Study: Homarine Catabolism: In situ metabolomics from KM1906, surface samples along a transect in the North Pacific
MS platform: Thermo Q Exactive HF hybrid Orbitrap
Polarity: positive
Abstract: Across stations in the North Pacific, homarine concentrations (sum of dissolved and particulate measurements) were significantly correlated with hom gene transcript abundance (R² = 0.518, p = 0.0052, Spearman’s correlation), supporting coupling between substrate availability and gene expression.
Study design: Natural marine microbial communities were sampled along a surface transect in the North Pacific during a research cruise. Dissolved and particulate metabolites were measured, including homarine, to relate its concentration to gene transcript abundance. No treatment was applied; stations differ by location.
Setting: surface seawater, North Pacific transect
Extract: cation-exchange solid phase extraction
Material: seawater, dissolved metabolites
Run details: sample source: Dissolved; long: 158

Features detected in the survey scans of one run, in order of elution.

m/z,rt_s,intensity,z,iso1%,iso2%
218.212,286,2.2e4,-,-,-
394.353,286,1.8e4,-,-,-
366.373,286,1.8e4,-,-,-
150.128,286,1.7e4,-,-,-
218.936,286,1.7e4,-,-,-
401.888,287,1.7e4,-,-,-
173.129,287,1.6e4,-,-,-
246.243,288,1.7e4,-,-,-
155.107,288,1.5e4,-,-,-
147.081,289,2.0e4,-,-,-
381.384,289,1.8e4,-,-,-
209.013,289,1.8e4,-,-,-
172.133,289,1.6e4,-,-,-
181.170,289,1.5e4,-,-,-
136.062,290,5.3e4,-,-,-
185.092,291,1.7e4,-,-,-
167.082,291,1.6e4,-,-,-
186.953,292,2.9e4,-,-,-
251.223,292,2.0e4,-,-,-
399.891,292,1.5e4,-,-,-
416.374,292,1.6e4,-,-,-
417.051,293,1.8e4,-,-,-
230.175,293,1.7e4,-,-,-
89.060,293,1.6e4,-,-,-
330.264,294,1.7e4,-,-,-
473.113,294,1.7e4,-,-,-
170.081,294,1.6e4,-,-,-
311.149,295,1.5e4,-,-,-
338.056,296,2.0e4,-,-,-
168.158,296,1.9e4,-,-,-
88.022,296,1.6e4,-,-,-
200.128,296,1.6e4,-,-,-
273.976,297,2.8e4,-,-,-
84.058,297,2.6e4,-,-,-
265.177,297,1.8e4,-,-,-
113.060,297,1.7e4,-,-,-
262.238,297,1.7e4,-,-,-
384.145,297,1.6e4,-,-,-
184.038,297,1.6e4,-,-,-
129.139,297,1.5e4,-,-,-
141.047,298,6.6e4,-,-,-
155.154,298,1.7e4,-,-,-
103.095,298,1.5e4,-,-,-
417.050,301,1.6e4,-,-,-
194.998,302,1.8e4,-,-,-
312.230,304,4.2e4,-,-,-
399.109,304,3.0e4,-,-,-
192.123,304,1.8e4,-,-,-
482.406,304,1.6e4,-,-,-
350.327,304,1.6e4,-,-,-
285.201,305,5.8e4,-,-,-
100.040,305,2.3e4,-,-,-
183.186,305,2.1e4,-,-,-
227.280,305,1.8e4,-,-,-
149.014,305,1.7e4,-,-,-
394.353,305,1.7e4,-,-,-
275.278,305,1.5e4,-,-,-
239.096,306,3.4e4,-,-,-
625.159,306,2.7e4,-,-,-
302.306,306,2.1e4,-,-,-
216.095,307,4.1e4,-,-,-
427.109,307,3.1e4,-,-,-
160.133,307,2.1e4,-,-,-
485.865,307,2.0e4,-,-,-
163.108,307,2.0e4,-,-,-
473.113,307,1.9e4,-,-,-
316.285,307,1.9e4,-,-,-
172.133,307,1.8e4,-,-,-
347.150,307,1.7e4,-,-,-
489.011,307,1.6e4,-,-,-
114.067,308,4.6e4,-,-,-
344.076,308,1.9e4,-,-,-
432.128,308,1.8e4,-,-,-
148.039,308,1.7e4,-,-,-
540.182,308,1.5e4,-,-,-
126.066,309,2.3e4,-,-,-
198.149,309,2.2e4,-,-,-
452.395,309,1.5e4,-,-,-
378.906,310,2.3e4,-,-,-
450.185,310,1.9e4,-,-,-
154.086,310,1.8e4,-,-,-
149.129,310,1.8e4,-,-,-
344.299,310,1.6e4,-,-,-
648.235,310,1.6e4,-,-,-
143.083,311,6.1e4,-,-,-
420.332,311,4.6e4,-,-,-
91.124,311,3.3e4,-,-,-
680.481,311,2.8e4,-,-,-
104.037,311,1.6e4,-,-,-
264.160,311,1.5e4,-,-,-
193.134,312,2.7e4,-,-,-
409.052,312,2.5e4,-,-,-
151.097,312,2.2e4,-,-,-
293.896,312,1.8e4,-,-,-
228.123,312,1.8e4,-,-,-
208.918,312,1.6e4,-,-,-
579.007,312,1.6e4,-,-,-
101.080,313,1.5e4,-,-,-
98.985,314,4.8e4,-,-,-
284.295,314,1.9e4,-,-,-
